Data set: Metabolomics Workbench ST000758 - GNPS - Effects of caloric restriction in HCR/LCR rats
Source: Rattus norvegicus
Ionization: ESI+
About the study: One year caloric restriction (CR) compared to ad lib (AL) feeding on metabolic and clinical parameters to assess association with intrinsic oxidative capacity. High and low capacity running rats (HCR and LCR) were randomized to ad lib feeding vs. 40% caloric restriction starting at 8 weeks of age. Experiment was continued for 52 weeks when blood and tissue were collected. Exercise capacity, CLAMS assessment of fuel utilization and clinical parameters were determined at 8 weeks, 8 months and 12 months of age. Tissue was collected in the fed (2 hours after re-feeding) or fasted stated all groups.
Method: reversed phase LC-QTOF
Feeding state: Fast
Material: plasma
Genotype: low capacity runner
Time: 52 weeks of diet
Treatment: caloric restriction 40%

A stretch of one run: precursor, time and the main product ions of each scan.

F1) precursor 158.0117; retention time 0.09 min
m/z	Relative (%)
54.9862	6
56.9683	10
80.9775	2
98.9769	100
139.9999	11

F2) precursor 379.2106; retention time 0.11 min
m/z	Relative (%)
149.0232	18
154.9335	9
172.9420	24
196.9426	8
198.9531	8
214.9538	100
216.9548	3
232.9632	22
256.9645	28
256.9946	9
257.9650	6
258.9415	11
258.9577	9
258.9819	4
274.8910	3
274.9745	11
275.0033	12
276.9523	4

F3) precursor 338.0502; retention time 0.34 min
m/z	Relative (%)
71.0388	20
73.0355	4
88.0644	20
90.0614	4
105.0907	4
177.0428	98
179.0400	100
196.0683	2
230.0457	4
232.0436	7
283.0480	3
285.0470	13

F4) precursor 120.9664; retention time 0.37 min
m/z	Relative (%)
53.0029	2
61.0418	29
61.0662	23
79.0751	2
79.9913	17
103.1192	2
120.9658	100

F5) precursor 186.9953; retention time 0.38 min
m/z	Relative (%)
104.9931	100
112.8960	19
186.9950	25

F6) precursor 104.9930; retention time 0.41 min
m/z	Relative (%)
58.0683	15
59.0724	14
59.0819	3
60.0838	7
61.0877	23
64.0190	100
77.0417	6
104.9957	38

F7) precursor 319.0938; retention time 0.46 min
m/z	Relative (%)
94.9310	8
119.0867	3
136.9402	31
138.9381	52
143.0849	3
145.1015	3
160.9012	3
176.8716	3
176.9331	4
189.1646	9
205.1245	3
218.9447	8
220.9425	22
236.9152	13
274.9146	9
283.2075	5
301.2185	18
319.0959	100

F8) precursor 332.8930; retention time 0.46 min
m/z	Relative (%)
136.9403	100
234.9164	78
315.2036	2
332.8941	19

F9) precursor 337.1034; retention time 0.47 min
m/z	Relative (%)
94.9305	5
112.8923	5
131.0836	4
136.9375	4
138.9373	4
178.8702	5
180.9684	5
236.9163	3
238.9130	4
239.0962	2
239.1639	5
254.9792	5
255.0998	3
277.0544	3
277.1155	5
302.2170	4
319.2350	18
337.1072	100

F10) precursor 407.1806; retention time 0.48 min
m/z	Relative (%)
94.9309	5
105.0695	2
112.8969	2
136.9764	16
180.9672	19
303.0688	3
308.8514	2
309.1219	1
324.8956	2
325.1729	4
347.0760	3
347.1071	2
347.1229	1
347.2234	4
354.1955	1
389.2019	2
390.1846	7
407.1790	100

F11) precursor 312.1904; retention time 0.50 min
m/z	Relative (%)
79.0659	13
123.0781	12
135.0784	26
149.0265	23
165.0721	10
185.1338	15
221.1224	47
230.0862	26
238.1193	17
249.1776	36
252.1343	24
252.1484	45
253.1489	24
276.1996	19
277.2197	100
294.2163	61
295.1956	61
295.2249	45

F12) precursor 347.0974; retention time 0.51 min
m/z	Relative (%)
120.9666	100
135.0823	2
143.0869	2
187.1086	2
265.1929	2
275.1772	3
287.0760	89
293.1898	2
311.1985	3
329.2093	8
347.0982	35

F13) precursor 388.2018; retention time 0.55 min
m/z	Relative (%)
77.0413	3
79.0561	3
105.0709	100
106.0739	59
119.0499	4
121.0649	11
122.0696	8
129.0559	3
137.0648	3
147.0680	4
213.0944	4
263.1062	3
264.0950	3
268.1212	3
282.1046	3
317.2163	2
335.2040	3
353.2132	11

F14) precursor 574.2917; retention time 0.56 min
m/z	Relative (%)
104.1076	3
120.9689	1
133.0877	2
184.0748	2
187.1670	2
266.1573	4
347.0938	1
415.2064	4
453.1703	2
454.1663	3
512.0826	1
512.1449	2
514.1678	5
514.1867	10
514.2198	2
515.2153	32
557.3914	6
574.2904	100

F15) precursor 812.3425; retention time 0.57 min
m/z	Relative (%)
425.1329	100
426.1384	95
453.1636	7
454.1649	3
454.1849	2

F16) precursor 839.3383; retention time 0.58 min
m/z	Relative (%)
425.1346	27
453.1656	100
839.3351	10

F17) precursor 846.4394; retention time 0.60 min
m/z	Relative (%)
119.0861	13
135.0805	4
281.1382	9
295.1173	3
397.1999	2
415.2095	100
432.2361	42
846.4380	16

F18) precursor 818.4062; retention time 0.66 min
m/z	Relative (%)
119.0853	10
135.0790	3
281.1363	7
387.1793	23
404.2071	10
415.2104	100
432.2357	53
818.4106	20

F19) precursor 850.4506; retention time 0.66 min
m/z	Relative (%)
119.0856	18
120.0875	15
281.1388	6
282.1418	8
283.1426	8
415.2132	32
416.2149	75
417.2176	100
418.2164	72
419.2245	27
432.2387	19
433.2405	44
434.2446	54
435.1566	9
435.2476	41
436.2460	22
454.1654	5
850.4454	50

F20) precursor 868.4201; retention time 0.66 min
m/z	Relative (%)
453.1657	100
454.1700	94

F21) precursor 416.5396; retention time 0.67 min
m/z	Relative (%)
91.0546	3
117.0689	2
119.0854	100
120.0887	61
133.0644	2
135.0799	8
136.0830	4
282.1407	2

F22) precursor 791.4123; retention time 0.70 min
m/z	Relative (%)
332.1273	2
377.1986	3
377.2209	7
377.2585	5
387.1888	8
388.1802	3
415.2071	6
416.2193	3
432.2384	6
437.1921	21
438.1955	7
453.1650	100
454.1707	13
455.1648	27
495.1447	3
669.3712	4
755.3987	4
755.4267	4

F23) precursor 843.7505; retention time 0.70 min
m/z	Relative (%)
393.2155	4
410.2339	3
415.2137	7
416.2100	3
429.2034	3
429.2314	7
429.2906	4
429.3040	5
432.2326	6
437.1736	3
437.1928	5
453.1659	100
454.1627	3
455.1696	9
456.1566	4
456.1705	15
457.1747	10
807.4022	2

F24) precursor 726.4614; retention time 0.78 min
m/z	Relative (%)
119.0853	13
135.0808	5
277.2169	4
281.1382	8
295.2264	12
397.2067	2
415.2095	100
432.2343	24
453.1720	2
454.1637	2

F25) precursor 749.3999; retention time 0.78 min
m/z	Relative (%)
335.1942	3
335.2181	3
437.1901	6
453.1655	100
454.1666	13
455.1667	25
749.3890	25

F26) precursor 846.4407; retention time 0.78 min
m/z	Relative (%)
119.0856	10
135.0800	3
281.1370	7
415.2094	100
432.2361	27
846.4377	11

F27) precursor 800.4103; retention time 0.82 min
m/z	Relative (%)
119.0852	10
135.0805	2
281.1365	5
313.1184	12
369.1812	61
386.2071	27
397.1988	2
415.2087	100
432.2359	24
453.1651	6
454.1656	7
800.4072	22

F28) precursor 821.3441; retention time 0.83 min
m/z	Relative (%)
407.1368	13
407.1834	4
437.1903	10
453.1650	100
821.3434	13

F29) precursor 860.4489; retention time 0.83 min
m/z	Relative (%)
119.0864	9
133.1030	2
281.1358	5
295.1508	3
415.2100	19
429.2243	100
432.2386	7
445.0989	3
446.2521	64
453.1725	3
860.4417	8

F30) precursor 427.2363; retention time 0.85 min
m/z	Relative (%)
59.0631	31
133.0840	2
284.1778	1
349.2203	1
356.2512	1
365.2094	12
367.2316	4
409.2202	1
410.3127	9
427.2345	100

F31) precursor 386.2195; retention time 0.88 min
m/z	Relative (%)
83.0504	9
133.0647	8
145.1008	5
173.0955	14
175.0144	5
219.1017	6
227.0457	3
257.0575	11
313.1200	94
369.1822	100

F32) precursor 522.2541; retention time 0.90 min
m/z	Relative (%)
260.9922	5
337.0226	11
393.0858	41
449.1477	100
466.1727	2
505.2116	6

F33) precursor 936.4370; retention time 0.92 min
m/z	Relative (%)
119.0848	8
135.0788	3
281.1391	11
385.1549	2
393.0864	9
397.2033	3
415.2112	100
432.2381	29
449.1473	56
505.2012	3
505.2266	10
522.2386	40
614.2038	4
616.1758	87
618.1824	2
936.4330	68

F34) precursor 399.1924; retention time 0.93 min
m/z	Relative (%)
83.0521	5
119.0843	15
129.0702	3
147.0757	3
175.0163	6
199.0722	2
220.1228	2
227.0438	10
235.1515	6
256.9610	2
257.0547	3
283.1062	5
287.0691	24
299.1621	6
338.9665	13
343.1306	100
399.1924	89

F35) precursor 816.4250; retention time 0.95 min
m/z	Relative (%)
119.0861	16
133.0641	9
251.1276	41
261.1119	15
263.1270	24
281.1415	11
385.2024	35
397.2037	14
402.2318	25
415.2091	100
416.2077	6
432.2386	44
439.2488	59
457.2581	13
474.2856	69
495.2206	6
496.2130	6
816.4259	37

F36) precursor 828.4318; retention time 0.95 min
m/z	Relative (%)
119.0867	17
247.1322	2
263.1258	19
279.1205	2
372.3083	7
397.2003	100
399.2112	2
414.2279	89
415.2103	57
424.1591	7
425.2428	4
432.2388	28
432.2626	4
438.1906	3
444.2397	5
460.2793	5
828.4196	30

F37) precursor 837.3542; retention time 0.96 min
m/z	Relative (%)
421.2114	2
422.2112	5
423.1574	81
437.1934	2
453.1650	100
495.2135	70
775.3574	2
837.3621	24

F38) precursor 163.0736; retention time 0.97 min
m/z	Relative (%)
51.0284	7
53.0432	3
77.0401	53
95.0511	5
105.0353	100
163.0776	67

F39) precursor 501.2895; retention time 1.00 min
m/z	Relative (%)
59.0634	11
102.1298	5
103.0848	1
103.1299	2
119.0869	9
120.0877	1
133.0608	2
135.0773	1
381.0954	3
381.1703	1
415.2258	3
419.2042	2
423.1782	2
441.1163	25
441.1902	11
445.1555	5
501.2946	100

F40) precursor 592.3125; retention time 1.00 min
m/z	Relative (%)
88.1131	26
104.1097	1
136.0864	2
315.2788	1
349.1621	3
365.1314	3
416.2130	1
417.1680	2
437.1565	1
453.1584	1
490.2954	1
495.3852	1
512.4095	10
532.2660	3
536.2426	1
556.2560	1
574.3659	8
592.3120	100

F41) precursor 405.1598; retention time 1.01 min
m/z	Relative (%)
106.0753	5
121.0649	7
133.0629	25
134.0705	6
175.0124	31
187.1159	3
212.9314	4
227.0575	4
256.9790	16
259.0366	8
282.0410	19
293.0355	37
337.1728	18
337.1944	5
349.0928	100
355.2605	5
370.2693	6
388.1862	49

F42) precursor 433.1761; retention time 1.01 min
m/z	Relative (%)
91.0553	2
107.0842	2
119.0854	41
120.0890	16
133.0642	5
134.0694	3
135.0793	14
136.0842	7
281.1367	6
282.1403	8
392.1709	2
416.2119	100
433.1736	7

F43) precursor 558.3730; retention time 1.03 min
m/z	Relative (%)
102.1290	47
119.0873	4
133.0828	1
228.2106	2
233.1697	1
274.2712	3
432.9291	2
444.9694	3
493.0349	4
498.1581	5
498.1971	4
498.3106	2
499.1881	7
499.2325	3
523.3594	3
540.3763	8
541.3889	5
558.3719	100

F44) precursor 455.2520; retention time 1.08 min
m/z	Relative (%)
59.0633	34
119.0866	4
335.1592	2
438.3612	9
455.2562	100

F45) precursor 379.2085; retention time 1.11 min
m/z	Relative (%)
100.1119	8
149.0235	24
172.9458	8
187.1151	6
214.9517	100
232.9708	14
242.1291	10
256.9616	40
258.9437	10
258.9685	38
258.9895	5
274.9753	5
276.9811	16
319.1492	39
319.1711	6
337.1959	9
361.2391	12
379.2038	33

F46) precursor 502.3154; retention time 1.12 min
m/z	Relative (%)
59.0624	1
88.0721	2
88.1134	21
104.1114	1
119.0856	9
146.9807	2
177.1149	2
274.2737	2
338.2361	5
382.2457	3
415.2045	8
422.2524	1
441.2055	2
443.2148	5
457.2942	1
485.2861	3
502.3134	100

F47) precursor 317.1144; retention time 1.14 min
m/z	Relative (%)
98.9777	7
110.1047	3
136.9285	10
154.1649	3
164.1524	3
196.9189	5
196.9517	15
246.2281	8
256.9633	17
264.2378	11
274.9807	5
281.3486	3
282.2503	24
282.2617	9
299.2016	9
299.2834	3
300.2578	34
317.1129	100

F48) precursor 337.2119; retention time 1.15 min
m/z	Relative (%)
59.0632	40
98.9736	2
105.0703	6
109.0317	3
133.0651	21
144.0975	6
145.0648	2
159.1111	8
187.1124	4
201.0454	3
214.9562	12
216.9442	17
216.9729	2
217.0378	3
256.9615	7
279.0984	13
319.1903	1
337.2117	100

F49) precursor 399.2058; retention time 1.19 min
m/z	Relative (%)
57.0715	5
119.0843	12
120.0883	10
133.0653	9
133.1019	5
134.0657	5
135.0795	18
136.0824	11
199.0724	19
207.1010	12
208.1067	10
209.1017	10
256.9606	18
264.1255	5
265.1295	8
299.1581	35
338.9650	19
399.2083	100

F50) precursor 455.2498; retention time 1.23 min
m/z	Relative (%)
59.0631	69
88.1144	2
104.1048	5
119.0884	10
184.0693	5
312.0775	9
455.2537	100

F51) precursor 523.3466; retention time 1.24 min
m/z	Relative (%)
86.0971	1
87.0997	1
104.1087	3
125.0011	2
184.0726	17
185.0758	9
186.0770	12
187.0803	2
338.2818	2
340.2801	1
361.1703	1
443.3094	1
503.3432	1
505.3332	4
506.3041	1
520.3510	1
523.3456	100

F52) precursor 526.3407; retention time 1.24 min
m/z	Relative (%)
86.0953	1
104.1105	3
131.0059	1
133.0895	1
240.0995	1
311.2628	1
327.1969	5
337.2708	11
343.2728	4
343.3210	2
354.2781	1
385.2719	14
455.1903	1
467.2694	33
476.2896	3
496.7928	2
508.2694	5
526.3348	100

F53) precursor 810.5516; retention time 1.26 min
m/z	Relative (%)
133.0869	1
177.1097	2
221.1418	1
291.2293	3
335.2538	1
397.1983	16
397.2381	1
542.3212	3
550.3641	1
558.2891	1
563.8207	1
582.2781	2
616.1716	1
792.4866	2
793.5157	4
793.5492	3
807.9551	1
810.5547	100

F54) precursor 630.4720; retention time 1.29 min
m/z	Relative (%)
89.0612	2
133.0840	4
177.1104	4
221.1342	4
371.2373	4
459.2726	18
459.2973	3
467.1843	7
518.7339	15
519.2438	4
557.1552	3
570.2857	17
570.7842	6
570.8092	3
600.2784	6
613.4490	4
613.4765	4
630.4744	100

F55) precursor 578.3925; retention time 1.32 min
m/z	Relative (%)
104.1077	2
184.0732	11
502.3270	5
520.3381	100
578.3898	10

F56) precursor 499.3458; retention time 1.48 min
m/z	Relative (%)
86.0973	1
104.1084	1
125.0008	2
184.0729	29
185.0762	16
186.0778	20
187.0797	6
313.2772	1
315.2700	1
316.2807	1
443.2823	2
481.3359	5
482.3871	1
496.3456	2
497.7466	1
499.3488	100

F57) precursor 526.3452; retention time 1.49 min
m/z	Relative (%)
86.0989	1
104.1086	4
131.0072	1
133.0831	2
161.0187	2
184.0716	2
327.2002	7
327.2240	1
337.2704	2
343.2776	1
423.2405	6
429.2931	1
459.2491	2
467.2711	37
509.4247	1
518.3099	1
518.3331	2
526.3452	100

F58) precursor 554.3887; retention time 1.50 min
m/z	Relative (%)
184.0726	36
478.3267	3
496.3372	100
554.3869	15

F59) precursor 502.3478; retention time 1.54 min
m/z	Relative (%)
89.0595	1
104.1071	2
121.0631	1
133.0853	1
161.0177	1
165.0894	1
177.1099	1
247.2065	1
291.2291	2
313.2723	5
319.2814	2
359.2052	4
399.2461	3
443.2725	27
485.3461	13
500.7489	1
502.3474	100

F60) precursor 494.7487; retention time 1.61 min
m/z	Relative (%)
104.1069	27
124.9963	15
184.0718	100
311.2607	9
476.3197	11
478.3132	6

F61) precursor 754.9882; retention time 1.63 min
m/z	Relative (%)
104.1067	6
184.0714	8
459.2462	21
478.3224	9
496.3366	81
497.3492	4
507.3182	2
518.3171	100
754.9900	67

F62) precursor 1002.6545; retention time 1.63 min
m/z	Relative (%)
104.1086	1
184.0720	1
459.2446	1
478.3266	1
496.3354	8
506.3510	1
507.3597	1
510.3559	1
518.3184	3
754.9817	1
910.5394	1
924.5431	1
991.6599	24
992.6475	1
992.6768	1
999.4268	1
1002.6528	100

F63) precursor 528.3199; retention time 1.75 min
m/z	Relative (%)
86.0973	3
104.1068	24
161.0178	4
240.0976	3
321.2097	2
339.2868	12
345.2933	4
425.2598	6
431.1876	2
457.2019	5
469.2872	87
475.2108	3
478.2536	3
478.3246	9
498.7826	8
504.2755	3
504.3444	11
528.3264	100

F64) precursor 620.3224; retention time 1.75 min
m/z	Relative (%)
104.1074	4
162.9464	1
184.0727	8
236.9792	1
321.2094	2
341.3076	1
343.3130	2
445.2021	3
457.2029	3
475.2065	2
475.2207	1
501.2257	4
504.2746	6
560.2971	14
585.3306	1
603.3516	1
618.3187	1
620.3193	100

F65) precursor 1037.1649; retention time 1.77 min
m/z	Relative (%)
104.1067	2
496.3334	2
522.3564	3
775.9802	1
776.4805	2
789.4744	1
1017.6611	2
1017.7003	1
1033.8136	1
1037.1600	100

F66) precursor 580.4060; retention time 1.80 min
m/z	Relative (%)
184.0726	10
504.3422	6
522.3537	100
580.4046	11

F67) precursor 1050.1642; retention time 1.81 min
m/z	Relative (%)
104.1093	1
469.2903	1
504.3307	1
522.3531	1
523.3531	1
528.3576	3
536.3623	1
560.3094	1
789.0029	1
789.4835	1
789.5070	1
801.9913	1
802.5035	1
990.6460	1
1017.6722	1
1044.7186	1
1050.1700	100

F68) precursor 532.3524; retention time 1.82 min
m/z	Relative (%)
104.1077	4
146.9814	20
327.2881	31
473.2622	100
530.6288	2

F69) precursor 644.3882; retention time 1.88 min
m/z	Relative (%)
303.2153	5
304.2143	6
321.2272	2
322.2243	2
461.3216	18
504.3311	3
584.2668	9
584.3075	3
584.4539	13
585.2561	1
585.2849	4
585.3126	17
602.4600	1
602.4865	2
608.3038	1
608.3260	4
627.4582	1
644.3814	100

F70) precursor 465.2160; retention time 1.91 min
m/z	Relative (%)
119.0853	10
131.0849	4
165.0453	3
167.0610	5
195.1136	3
197.0723	12
207.1149	3
220.1239	36
222.1381	3
223.1467	9
225.0685	6
235.1479	100
237.1649	30
281.1116	9
299.1152	9
313.1358	7
331.1449	62
465.2162	26

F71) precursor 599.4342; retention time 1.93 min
m/z	Relative (%)
319.1938	100
337.2046	27
470.2288	2
526.2838	2
599.4296	71

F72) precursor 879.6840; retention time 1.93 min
m/z	Relative (%)
319.1930	38
337.2036	15
548.3131	3
549.3131	2
599.4318	100
861.5399	3

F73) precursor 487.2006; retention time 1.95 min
m/z	Relative (%)
219.0572	10
353.1290	11
395.7765	1
426.7582	5
427.2803	4
428.2823	15
428.2994	7
487.2008	100

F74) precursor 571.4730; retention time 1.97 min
m/z	Relative (%)
89.0605	16
90.0640	3
133.0858	31
134.0890	8
177.1118	19
178.1164	7
221.1370	5
222.1415	3
265.1649	3
283.1745	3
284.1797	3
327.2019	5
328.2045	5
371.2272	84
372.2307	100
512.2802	15
513.3596	2
554.4316	24
